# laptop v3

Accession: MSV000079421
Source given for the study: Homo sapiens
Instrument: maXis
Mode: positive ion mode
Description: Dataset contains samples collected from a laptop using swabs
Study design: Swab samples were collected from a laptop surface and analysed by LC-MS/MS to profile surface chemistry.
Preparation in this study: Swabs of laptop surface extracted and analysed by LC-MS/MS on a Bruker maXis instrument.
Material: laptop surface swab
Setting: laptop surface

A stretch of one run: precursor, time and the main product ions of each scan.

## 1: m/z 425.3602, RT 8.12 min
strong (above 25% of base peak): 105.071 107.049 411.363 425.357
medium (5-25%): 91.054 95.085 119.089 123.118 130.041 131.084 157.105 163.151 171.119 173.125 175.111 185.088 197.096 199.114 201.176 207.153 227.182 258.729 261.217 271.209 289.211 327.271 369.321 393.354

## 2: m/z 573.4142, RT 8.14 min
strong (above 25% of base peak): 317.173
medium (5-25%): 318.177 573.413
weak (below 5%): 319.183 571.452

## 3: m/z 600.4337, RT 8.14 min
strong (above 25% of base peak): 173.156 317.172 345.206 598.423
medium (5-25%): 115.132 133.098 149.131 161.123 183.100 185.136 191.063 233.170 243.177 266.858 291.224 296.196 333.176 348.257 387.275 431.391 463.332 485.336 487.337 505.399 535.406 597.409 597.930 598.491

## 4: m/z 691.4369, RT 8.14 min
strong (above 25% of base peak): 205.090 251.091 433.241 631.415 689.468 691.443
medium (5-25%): 119.052 161.093 177.095 182.895 187.073 189.091 223.101 233.080 234.091 259.199 263.126 269.101 361.236 407.237 409.263 431.272 434.223 436.261 519.286 519.370 575.348 688.485

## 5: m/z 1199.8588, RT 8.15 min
strong (above 25% of base peak): 1199.858
medium (5-25%): 265.958
weak (below 5%): 132.987 206.044 217.083 226.950 241.137 268.974 317.175 346.670 429.291 430.920 555.219 575.496 583.869 589.419 603.495 630.506 637.400 663.510 803.599 829.456 841.526 887.617 991.415 1078.255 1105.978 1196.935

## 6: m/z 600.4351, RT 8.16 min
strong (above 25% of base peak): 173.155 317.173 345.204 346.204
medium (5-25%): 72.880 113.985 128.904 163.064 185.136 192.025 234.179 245.233 261.148 318.170 347.204 370.983 372.233 377.654 387.268 428.788 429.291 469.412 485.360 535.394 597.407 597.463 597.510 598.456

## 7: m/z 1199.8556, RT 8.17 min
strong (above 25% of base peak): 1199.857
medium (5-25%): 226.952
weak (below 5%): 137.106 177.006 184.069 209.118 227.143 319.200 320.871 419.171 446.340 452.253 467.252 498.236 529.413 567.419 573.385 579.370 601.434 645.425 649.442 651.370 651.481 834.542 915.586 1027.007 1182.912 1197.881

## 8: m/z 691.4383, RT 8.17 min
strong (above 25% of base peak): 251.094 688.476 689.470
medium (5-25%): 95.102 105.067 137.057 159.079 177.088 205.081 223.094 233.083 261.107 270.119 272.126 280.162 307.155 364.220 405.237 409.236 433.273 434.229 447.343 611.418 631.428 632.436 672.410 676.551 688.999

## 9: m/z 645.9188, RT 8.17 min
strong (above 25% of base peak): 611.421 611.922 643.450
medium (5-25%): 109.104 203.100 211.091 225.103 239.192 276.225 317.180 345.235 348.223 361.193 361.240 363.215 406.173 437.295 490.375 542.917 559.422 608.751 610.900 612.034 612.427 612.925 642.466 643.944 644.070

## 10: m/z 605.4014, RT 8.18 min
strong (above 25% of base peak): 179.071 493.278 545.378 602.439 603.420 605.409
medium (5-25%): 157.117 158.965 161.062 162.063 193.116 207.063 225.075 226.084 249.119 251.091 317.181 333.168 335.167 347.189 347.215 394.378 433.256 433.286 434.259 457.980 489.320 602.476

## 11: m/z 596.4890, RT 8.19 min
strong (above 25% of base peak): 317.172
medium (5-25%): 120.080 125.093 138.063 139.074 149.087 151.971 153.096 156.067 159.120 183.078 184.884 253.884 278.185 310.177 315.156 318.172 320.231 343.206 346.792 347.207 372.245 399.306 429.281 457.329 544.875 593.471 594.710

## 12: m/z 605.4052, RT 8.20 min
strong (above 25% of base peak): 161.058 225.075 493.276 546.374 605.405
medium (5-25%): 105.071 125.129 129.992 137.925 158.960 179.076 197.085 207.063 208.066 226.076 226.951 300.148 317.164 321.128 330.211 347.215 433.260 434.253 435.260 494.291 545.375 602.444 603.439

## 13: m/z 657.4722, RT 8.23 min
strong (above 25% of base peak): 401.231 657.471
medium (5-25%): 123.042 123.124 166.934 177.089 217.127 247.132 260.260 317.169 318.175 335.230 345.238 353.362 359.259 362.939 377.239 399.213 400.238 402.229 405.222 406.283 451.345 488.805 535.447 589.374 591.765 655.449

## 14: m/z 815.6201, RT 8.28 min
strong (above 25% of base peak): 111.080 184.891 239.190 249.147 253.776 278.156 307.152 317.175 344.781 363.193 429.341 445.282 527.170 537.380 582.879 701.500 702.491 731.550 766.738 770.260 794.476 795.047 797.859 802.550 813.321 813.587 813.601 814.061

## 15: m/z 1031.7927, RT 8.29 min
strong (above 25% of base peak): 233.115 517.384 518.388
medium (5-25%): 129.097 140.904 158.968 181.127 226.949 234.122 236.146 251.129 345.195 389.159 447.234 455.315 462.250 491.292 517.330 519.398 520.389 521.426 537.397 538.385 563.358 593.411 599.424 1028.703 1029.709

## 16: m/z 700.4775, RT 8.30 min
strong (above 25% of base peak): 158.961 226.950 262.256 263.260 267.154 274.135 275.161 280.253 302.138 320.147 345.206 361.227 374.235 401.240 417.228 419.238 429.289 445.250 475.342 528.320 529.322 530.329 588.346 641.460 697.496 697.517 698.524 700.479

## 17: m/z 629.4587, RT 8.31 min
strong (above 25% of base peak): 345.204 347.219 348.215 371.237 375.215 561.415 626.943 627.451
medium (5-25%): 116.115 129.986 164.079 173.162 275.172 305.179 319.182 349.195 375.112 377.270 379.217 412.352 461.279 485.517 511.354 609.394 609.720 610.489 625.944 626.434

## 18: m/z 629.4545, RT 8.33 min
strong (above 25% of base peak): 115.114 127.080 173.153 185.141 200.967 214.160 231.190 232.090 243.272 257.065 274.167 311.220 345.207 347.216 371.230 375.237 377.222 384.236 387.280 429.289 432.080 606.047 608.750 608.791 609.100 626.447 627.463 629.459

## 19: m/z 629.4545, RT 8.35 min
strong (above 25% of base peak): 173.153 185.138 196.840 214.153 226.954 231.193 243.177 293.204 311.225 315.230 319.193 335.223 345.167 345.200 346.212 347.181 347.223 387.208 387.281 411.366 429.286 485.339 561.390 563.428 609.439 625.920 626.447 627.462

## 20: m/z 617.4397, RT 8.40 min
strong (above 25% of base peak): 333.167 615.420 615.454 617.440
medium (5-25%): 109.104 116.892 146.970 147.120 151.151 177.080 179.074 184.899 190.903 210.088 249.113 301.194 331.152 331.213 334.174 335.184 359.190 361.197 361.246 362.231 363.233 417.390 473.345 587.994

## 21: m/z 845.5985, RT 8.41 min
strong (above 25% of base peak): 261.146 267.157 563.379 587.369 588.372 589.362 842.585 843.593 844.096 845.590
medium (5-25%): 271.153 276.136 333.104 335.186 403.237 436.220 516.347 516.400 547.400 557.371 631.419 655.436 689.492 786.113 821.589 826.240 841.605 843.095

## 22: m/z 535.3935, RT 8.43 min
strong (above 25% of base peak): 535.397
medium (5-25%): 195.103 197.974 205.154 224.153 265.963 274.799 277.173 279.154 291.202 294.782 302.023 303.833 315.170 331.146 364.163 384.763 417.191 470.350 475.293 476.942 489.302 515.312 528.846 532.327 532.390 532.483 533.397

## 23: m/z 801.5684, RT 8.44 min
strong (above 25% of base peak): 158.963 801.572
medium (5-25%): 109.098 199.169 207.101 243.939 253.722 265.973 273.155 331.193 362.189 365.128 373.197 409.284 421.209 445.311 455.260 487.290 514.333 545.303 547.364 548.350 653.437 701.477 784.591 798.088 799.539 799.649

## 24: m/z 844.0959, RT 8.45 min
strong (above 25% of base peak): 841.575 842.565 844.092
medium (5-25%): 198.085 265.960 271.177 289.122 308.718 362.234 362.923 419.260 522.336 543.413 546.397 567.949 599.412 634.945 647.459 685.466 705.829 773.491 794.844 801.158 807.538 815.078 840.617 841.639 842.124

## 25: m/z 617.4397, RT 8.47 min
strong (above 25% of base peak): 333.168 617.440
medium (5-25%): 95.087 99.081 135.079 158.964 162.096 177.111 206.044 211.202 231.149 244.146 313.143 317.172 324.264 334.170 335.186 336.186 349.222 363.220 363.250 405.228 420.059 461.352 547.440 582.408 614.417 615.432

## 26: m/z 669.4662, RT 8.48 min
strong (above 25% of base peak): 669.466
medium (5-25%): 158.958 226.954 265.957 278.042 346.137 349.411 361.231 362.927 402.091 415.203 415.268 415.320 416.208 417.227 601.428 606.345 634.110 640.487 647.778 648.117 649.717 661.268 666.484 666.549 666.788 667.475 667.539

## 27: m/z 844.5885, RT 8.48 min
strong (above 25% of base peak): 844.587
medium (5-25%): 226.955 343.294 563.386 804.516 810.013 810.081 841.577 841.636 842.573
weak (below 5%): 120.093 129.986 188.111 227.957 265.963 286.986 287.195 362.929 365.121 377.268 402.323 453.345 489.275 585.455 711.451 745.517 766.033 768.484

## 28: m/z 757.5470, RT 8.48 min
strong (above 25% of base peak): 401.228 501.287 503.293 757.536
medium (5-25%): 177.098 184.885 221.149 240.107 255.960 259.093 281.141 345.208 389.196 391.241 393.269 402.244 407.147 415.361 431.277 475.302 499.373 504.297 602.458 689.540 703.581 737.488 755.534 755.546

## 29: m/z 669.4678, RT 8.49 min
strong (above 25% of base peak): 669.466
medium (5-25%): 417.225
weak (below 5%): 147.120 158.963 173.152 226.952 227.956 263.089 265.967 294.946 317.189 328.273 361.231 362.937 387.254 401.955 403.253 415.203 415.318 531.407 540.151 561.409 588.983 600.470 605.083 666.483 667.461 667.791

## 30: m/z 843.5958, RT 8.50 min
strong (above 25% of base peak): 843.591
medium (5-25%): 226.955 362.936 449.282 469.956 537.919 730.523 839.569 840.550 840.698 841.589
weak (below 5%): 134.087 172.809 198.147 388.752 505.247 575.076 741.501 757.823 761.560 773.177 773.492 808.048 817.189 822.245 839.666 840.097 841.078

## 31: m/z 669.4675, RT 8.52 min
strong (above 25% of base peak): 669.467
weak (below 5%): 149.107 158.963 226.950 249.110 265.961 267.118 317.182 385.206 385.235 387.230 391.241 415.209 417.225 470.007 531.603 598.017 600.426 628.425 633.479 643.347 647.768 652.330 665.467 666.477 666.915 667.117 667.472

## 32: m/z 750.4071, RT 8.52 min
strong (above 25% of base peak): 693.349 709.382 710.383 711.385
medium (5-25%): 173.097 187.112 205.083 218.923 265.969 313.281 331.144 387.209 401.232 401.325 431.111 473.153 475.277 613.479 631.424 653.331 663.453 694.358 695.351 711.504 712.389 747.534 748.502 748.548

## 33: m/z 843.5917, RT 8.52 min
strong (above 25% of base peak): 843.592
medium (5-25%): 226.951 265.962 362.933 505.391 820.176 839.661 839.702 840.623 841.525 841.581 841.639
weak (below 5%): 121.074 207.097 235.132 273.197 285.120 417.228 430.998 496.768 499.978 588.437 678.463 710.053 769.571 778.549 779.571 807.539

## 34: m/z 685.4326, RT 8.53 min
strong (above 25% of base peak): 685.437
medium (5-25%): 226.952 261.149 278.109 348.090 348.208 375.170 379.914 401.232 402.232 403.235 427.264 429.263 429.782 431.280 599.476 614.482 621.456 681.562 682.118 682.436 682.523 682.567 683.457 683.510
weak (below 5%): 401.182 615.389 632.169

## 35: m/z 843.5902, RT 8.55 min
strong (above 25% of base peak): 843.592
medium (5-25%): 226.953 430.911 615.496 840.580 841.582
weak (below 5%): 181.130 231.149 249.155 267.147 333.198 341.231 345.231 347.144 365.138 377.222 440.161 475.250 502.448 568.889 582.418 684.587 691.587 705.001 771.585 839.576 839.629 840.691

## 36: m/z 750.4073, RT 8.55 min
strong (above 25% of base peak): 709.381 710.388 711.379
medium (5-25%): 147.119 271.089 387.216 631.422 668.775 669.962 685.430 693.349 694.360 695.350 696.371 712.384 746.558 747.535 747.597 748.533
weak (below 5%): 97.108 315.054 331.144 487.174 489.162 523.225 607.570 654.316 665.970

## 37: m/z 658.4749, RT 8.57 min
strong (above 25% of base peak): 401.231 658.471
medium (5-25%): 173.153 185.138 186.123 214.158 226.959 243.179 275.152 371.234 373.201 387.281 399.216 402.232 402.295 403.235 411.360 429.283 495.266 551.325 573.441 589.436 654.944 655.454 656.435 656.475 656.495 656.898

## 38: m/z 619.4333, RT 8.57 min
strong (above 25% of base peak): 617.440 619.436
medium (5-25%): 110.129 113.968 121.065 130.063 139.067 199.001 209.118 211.141 236.036 291.148 302.213 306.177 309.218 331.197 333.177 334.917 335.181 335.207 361.223 380.248 415.232 525.828 582.918 595.719 610.967 617.509

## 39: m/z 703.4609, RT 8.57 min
strong (above 25% of base peak): 663.454 669.466 669.969 670.467 701.497
medium (5-25%): 158.964 226.951 362.927 365.134 417.225 418.229 431.933 495.269 500.333 551.330 607.392 660.445 665.986 668.436 670.969 671.123 671.479 678.151 684.145 691.435 700.483 701.606
weak (below 5%): 277.085

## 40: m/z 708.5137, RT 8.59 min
strong (above 25% of base peak): 383.141 439.206 440.205 495.264 496.269 551.331 607.391
medium (5-25%): 147.115 251.048 307.107 308.115 327.078 327.121 328.080 365.134 384.148 441.208 552.332 553.326 608.396 663.456 664.457 665.458 705.511
weak (below 5%): 401.219 431.272 496.192 670.475

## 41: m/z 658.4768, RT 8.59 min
strong (above 25% of base peak): 401.230 402.234 658.473
medium (5-25%): 115.111 173.154 185.134 226.949 231.196 243.176 313.194 317.183 357.263 403.247 411.360 412.366 429.287 439.190 495.263 551.326 593.441 607.395 654.443 654.940 655.443 655.516 655.624 655.938 656.467

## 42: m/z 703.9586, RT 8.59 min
strong (above 25% of base peak): 551.327 607.395 663.454 669.467 669.968 670.472 701.495
medium (5-25%): 158.965 226.955 362.932 365.138 417.225 495.265 552.318 608.386 664.453 669.569 671.466 701.608
weak (below 5%): 197.970 262.148 265.966 439.213 496.266 663.573 670.970 677.815 701.999

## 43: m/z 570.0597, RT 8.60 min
strong (above 25% of base peak): 158.968 226.954 570.057
medium (5-25%): 90.975 129.986 131.995 167.106 171.041 190.044 200.947 227.944 227.968 249.110 259.087 275.164 287.153 291.202 324.168 362.951 426.901 430.916 447.189 447.336 490.482 505.380 549.545 565.167

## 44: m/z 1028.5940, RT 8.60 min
strong (above 25% of base peak): 365.136 366.136
medium (5-25%): 158.965 226.951 365.233 367.138 685.440 686.441 688.516 1025.674
weak (below 5%): 125.093 168.908 286.905 307.068 345.200 362.920 363.221 363.255 403.253 404.252 451.243 459.253 475.301 677.960 687.514 959.698 1024.766 1026.094

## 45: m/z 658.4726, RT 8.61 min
strong (above 25% of base peak): 401.228 402.231 658.473
medium (5-25%): 115.112 117.112 125.080 129.991 173.155 174.160 214.163 231.199 232.196 363.223 369.268 375.251 411.368 439.204 457.887 495.262 551.334 607.382 654.439 654.959 655.455 655.953 656.451 656.522 656.943

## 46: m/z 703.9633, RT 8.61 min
strong (above 25% of base peak): 226.950 551.327 607.392 663.455 669.468 669.968 670.469 701.499
medium (5-25%): 158.961 362.924 365.142 417.232 417.271 418.225 430.909 495.265 498.889 562.467 600.163 608.398 664.451 664.465 670.144 670.966 671.466
weak (below 5%): 183.113 265.955 282.711

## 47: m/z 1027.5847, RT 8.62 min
strong (above 25% of base peak): 365.136 366.139
medium (5-25%): 226.953 363.274 367.147 537.096 685.430 1025.669 1025.711
weak (below 5%): 151.112 174.951 203.067 235.736 252.817 261.133 265.149 290.107 344.652 359.214 363.239 365.204 433.317 474.185 535.323 555.392 629.437 645.474 727.570

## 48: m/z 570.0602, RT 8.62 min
strong (above 25% of base peak): 570.055
medium (5-25%): 58.906 147.110 173.000 218.092 226.867 226.951 233.112 241.113 261.053 261.146 291.151 313.302 317.171 419.375 455.337 499.373 500.396 501.335 505.385 506.383 525.355 531.360 534.330 535.461 567.401 568.249

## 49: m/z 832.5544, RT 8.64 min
strong (above 25% of base peak): 226.955 764.565 766.582
medium (5-25%): 99.046 111.128 123.040 182.968 224.910 233.090 280.868 289.095 294.885 369.266 395.358 412.663 434.216 575.353 630.420 674.500 691.007 699.432 765.562 766.562 784.547 808.555 829.592 830.622 832.562

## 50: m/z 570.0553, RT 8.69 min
strong (above 25% of base peak): 570.056
medium (5-25%): 128.021 129.985 158.962 162.134 226.952 236.995 287.171 301.183 313.263 317.190 329.173 360.277 362.921 469.360 480.161 524.588 566.457
weak (below 5%): 175.109 227.952 268.155 431.295

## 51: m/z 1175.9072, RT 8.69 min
strong (above 25% of base peak): 1175.908
medium (5-25%): 129.990 158.965 191.125 226.951 233.078 243.117 250.149 265.959 268.970 311.018 321.138 333.949 354.877 423.096 427.229 430.119 430.918 439.156 509.460 575.342 615.269 634.867 718.709 755.015 770.842 962.932 991.575
